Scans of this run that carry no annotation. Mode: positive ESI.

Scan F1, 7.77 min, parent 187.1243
* 67.0579   35
* 83.0877   69
* 88.0193   142
* 88.0233   107
* 104.9903   69
* 145.0909   69
* 187.1234   999
* 187.1272   785

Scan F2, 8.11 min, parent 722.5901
* 59.0654   46
* 722.5867   999
* 722.5981   661

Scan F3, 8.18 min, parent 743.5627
* 570.5381   165
* 571.5172   250
* 571.5307   584
* 571.5408   753
* 571.5510   628
* 571.5611   624
* 743.5615   999
* 743.5692   580

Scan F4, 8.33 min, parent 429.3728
* 59.0646   662
* 429.3692   999

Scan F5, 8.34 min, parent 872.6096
* 814.5527   79
* 872.6027   999
* 872.6110   991

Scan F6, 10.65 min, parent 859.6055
* 771.5677   93
* 859.6033   999

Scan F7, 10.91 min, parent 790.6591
* 732.5787   259
* 732.5978   999
* 732.6055   709
* 732.6131   817
* 790.6506   487
* 790.6585   777

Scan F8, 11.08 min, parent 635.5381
* 337.2654   88
* 338.2729   88
* 338.2780   136
* 600.5150   180
* 618.4925   88
* 618.5065   223
* 618.5171   267
* 618.5276   180
* 635.5342   999
* 635.5413   683

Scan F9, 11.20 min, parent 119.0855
* 60.0511   98
* 60.0554   98
* 62.9349   49
* 65.0358   49
* 87.1016   98
* 91.0525   299
* 91.0552   299
* 91.0579   348
* 119.0843   999
* 119.0873   651

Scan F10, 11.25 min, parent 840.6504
* 782.5863   514
* 782.5981   811
* 782.6100   890
* 782.6218   594
* 840.6479   999

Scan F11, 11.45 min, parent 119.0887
* 58.0674   54
* 60.0467   54
* 60.0774   54
* 65.0358   54
* 87.0991   109
* 91.0526   386
* 91.0594   386
* 91.0621   109
* 119.0860   722
* 119.0891   999

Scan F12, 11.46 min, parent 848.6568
* 790.5809   270
* 790.5929   362
* 790.6127   451
* 790.6326   314
* 848.6534   999
* 848.6657   805

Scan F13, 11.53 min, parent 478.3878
* 88.1135   523
* 88.1215   191
* 377.2022   47
* 405.2812   93
* 418.1964   47
* 420.2648   47
* 420.8907   47
* 434.9191   47
* 478.3871   621
* 478.3933   999

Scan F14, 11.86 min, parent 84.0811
* 84.0420   167
* 84.0796   837
* 84.0822   891
* 84.0848   999
* 84.0938   221

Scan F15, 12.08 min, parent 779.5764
* 721.5767   347
* 721.5881   347
* 721.5995   474
* 779.5663   741
* 779.5782   999

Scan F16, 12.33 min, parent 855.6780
* 797.5895   422
* 797.6055   468
* 797.6135   463
* 797.6254   754
* 797.6334   654
* 797.6414   699
* 797.6653   186
* 855.6703   999
* 855.6785   899
* 855.6868   808

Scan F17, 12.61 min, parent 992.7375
* 73.0639   54
* 992.7254   719
* 992.7388   784
* 992.7477   999

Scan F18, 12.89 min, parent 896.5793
* 838.6531   114
* 866.5989   114
* 896.5717   827
* 896.5886   999

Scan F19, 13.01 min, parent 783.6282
* 723.5156   31
* 761.6327   62
* 761.8199   31
* 766.5615   31
* 781.1747   31
* 781.2339   31
* 781.3090   31
* 783.6170   999
* 783.6249   744
* 783.6368   551

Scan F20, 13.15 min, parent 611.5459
* 357.0754   80
* 611.5430   583
* 611.5500   999

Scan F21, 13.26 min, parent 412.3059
* 59.0522   44
* 412.3078   999

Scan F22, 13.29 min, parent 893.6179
* 808.6540   128
* 835.5564   128
* 893.6147   999
* 893.6274   999

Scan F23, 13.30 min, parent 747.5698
* 308.3034   41
* 606.5466   249
* 606.5571   126
* 606.5779   126
* 745.2056   82
* 747.5641   938
* 747.5757   999

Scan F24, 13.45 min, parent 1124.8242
* 1033.5753   75
* 1065.1366   149
* 1124.8159   999
* 1124.8254   783
* 1124.8396   612

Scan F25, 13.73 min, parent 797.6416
* 767.8787   55
* 773.6487   86
* 774.6394   55
* 774.6827   113
* 795.6333   55
* 797.6352   999
* 797.6431   767

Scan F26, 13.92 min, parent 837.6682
* 837.5510   163
* 837.5837   393
* 837.5919   294
* 837.6000   195
* 837.6368   370
* 837.6450   639
* 837.6573   891
* 837.6777   836
* 837.6859   999
* 837.6982   520

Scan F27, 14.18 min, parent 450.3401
* 59.0643   260
* 60.0642   57
* 450.3334   999
* 450.3454   707

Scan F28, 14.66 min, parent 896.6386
* 838.6838   96
* 870.7653   96
* 896.6288   999
* 896.6500   855

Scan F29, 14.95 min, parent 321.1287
* 60.0652   47
* 321.1241   523
* 321.1317   999

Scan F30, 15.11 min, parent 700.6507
* 659.2681   87
* 700.6448   856
* 700.6561   999

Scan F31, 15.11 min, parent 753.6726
* 59.0641   150
* 753.6671   951
* 753.6749   999

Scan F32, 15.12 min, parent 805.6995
* 59.0610   95
* 805.6885   999
* 805.7045   847

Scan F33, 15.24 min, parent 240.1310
* 127.0838   251
* 127.0885   374
* 139.0002   123
* 180.0194   123
* 180.9742   190
* 181.1719   123
* 198.0849   123
* 198.0968   123
* 240.1320   999

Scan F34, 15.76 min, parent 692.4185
* 369.3400   999
* 369.3481   999
* 369.3536   761
* 413.2610   285
* 414.2611   331
* 414.2726   285
* 692.4131   714
* 692.4206   476

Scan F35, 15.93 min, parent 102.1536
* 58.0715   236
* 60.0476   978
* 60.0848   999
* 72.0818   114
* 74.0965   464
* 74.0989   550

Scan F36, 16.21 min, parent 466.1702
* 449.1118   705
* 449.1388   793
* 449.1508   705
* 466.1672   705
* 466.1763   999

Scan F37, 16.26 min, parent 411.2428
* 59.0618   163
* 329.2435   445
* 329.2512   217
* 353.1590   163
* 411.2388   999
* 411.2445   999

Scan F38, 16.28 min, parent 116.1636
* 72.0818   58
* 74.0978   999

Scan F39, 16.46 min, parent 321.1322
* 244.1639   85
* 262.9717   85
* 321.1338   999

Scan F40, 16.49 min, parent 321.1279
* 238.9794   67
* 262.9787   67
* 321.1238   550
* 321.1314   999

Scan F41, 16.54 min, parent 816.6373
* 816.6157   960
* 816.6238   679
* 816.6359   718
* 816.6520   999
* 816.6642   554
* 816.6843   320
* 816.6965   281
* 816.7086   320
* 816.7167   281
* 816.7288   242

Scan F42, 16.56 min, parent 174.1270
* 56.0184   49
* 115.9900   98
* 132.0789   147
* 174.1234   598
* 174.1290   999

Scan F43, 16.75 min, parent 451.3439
* 59.0620   211
* 451.3421   999
* 451.3481   788

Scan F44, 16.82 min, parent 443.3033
* 59.0618   147
* 383.2602   98
* 443.3005   598
* 443.3094   999

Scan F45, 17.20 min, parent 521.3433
* 59.0622   103
* 179.0219   160
* 282.0552   103
* 463.2248   103
* 463.2856   999
* 463.2978   839
* 463.3039   999
* 521.3413   211
* 521.3477   211

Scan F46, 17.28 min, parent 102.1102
* 58.0675   183
* 60.0479   953
* 60.0840   999
* 72.0821   108
* 74.0992   356
* 74.1017   279

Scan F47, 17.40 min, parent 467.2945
* 183.0192   134
* 409.2360   178
* 467.2964   999

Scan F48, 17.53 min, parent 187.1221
* 88.0191   104
* 104.9902   137
* 104.9930   238
* 105.0249   104
* 127.9502   104
* 127.9550   238
* 169.9615   684
* 169.9670   480
* 169.9744   171
* 187.1251   999

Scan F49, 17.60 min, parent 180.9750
* 122.9670   633
* 122.9717   633
* 122.9749   366
* 139.9933   821
* 139.9984   999
* 163.9972   366
* 180.9726   633
* 180.9783   633

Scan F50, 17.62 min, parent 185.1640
* 81.0424   337
* 84.0771   217
* 142.9627   217
* 143.1199   217
* 143.9645   337
* 166.9649   337
* 167.9687   554
* 185.1627   891
* 185.1665   999

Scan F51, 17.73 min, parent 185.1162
* 84.0783   120
* 84.0822   159
* 142.9628   78
* 143.9612   78
* 166.9596   120
* 167.9689   78
* 170.0997   78
* 185.1129   918
* 185.1167   999

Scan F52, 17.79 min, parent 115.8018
* 72.0817   43
* 74.0989   999

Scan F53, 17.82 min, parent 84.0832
* 84.0446   95
* 84.0510   95
* 84.0796   999
* 84.0834   995
* 84.0860   661
* 84.1132   50

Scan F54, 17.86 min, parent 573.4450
* 59.0641   194
* 165.9914   27
* 197.1435   27
* 515.3041   55
* 573.4407   342
* 573.4508   999

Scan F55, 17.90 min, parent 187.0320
* 88.0258   235
* 104.9887   528
* 104.9930   999
* 105.0278   643
* 105.0307   764
* 169.9632   350

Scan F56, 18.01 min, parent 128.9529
* 55.0604   27
* 69.0767   55
* 84.0771   55
* 84.9616   85
* 87.0555   112
* 87.0595   140
* 112.0751   58
* 128.9494   766
* 128.9542   999

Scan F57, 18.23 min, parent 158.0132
* 54.9890   85
* 98.9738   391
* 98.9766   608
* 98.9808   259
* 140.0065   85
* 143.0674   85
* 158.0093   476
* 158.0128   999

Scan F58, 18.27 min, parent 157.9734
* 54.9870   103
* 98.9766   999
* 98.9794   525
* 98.9822   366
* 140.0365   103
* 157.9737   160

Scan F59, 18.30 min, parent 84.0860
* 84.0148   43
* 84.0420   91
* 84.0744   225
* 84.0796   999
* 84.0835   765
* 84.0874   363

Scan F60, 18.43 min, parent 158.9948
* 98.9710   314
* 98.9766   999
* 98.9795   737
* 98.9823   422
* 99.9786   103
* 117.1036   103
* 158.9930   263
* 158.9983   314

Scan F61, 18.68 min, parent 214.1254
* 84.0809   500
* 127.0838   500
* 155.0784   749
* 172.0696   500
* 172.1512   500
* 197.1218   749
* 197.1278   999
* 197.1317   999
* 214.1267   999

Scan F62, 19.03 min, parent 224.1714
* 62.9909   122
* 107.9672   122
* 133.0878   122
* 138.1023   122
* 140.0468   122
* 140.0568   122
* 182.1242   244
* 207.1549   378
* 224.1677   378
* 224.1719   999

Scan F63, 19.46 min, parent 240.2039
* 127.0822   327
* 127.0885   999
* 155.1259   327
* 180.9799   671
* 181.1681   327

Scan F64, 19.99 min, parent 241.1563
* 180.9721   484
* 180.9778   999
* 200.0263   484

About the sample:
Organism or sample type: Homo sapiens
Preparation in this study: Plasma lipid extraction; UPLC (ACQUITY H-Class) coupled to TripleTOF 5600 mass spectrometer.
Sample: material: plasma
Project: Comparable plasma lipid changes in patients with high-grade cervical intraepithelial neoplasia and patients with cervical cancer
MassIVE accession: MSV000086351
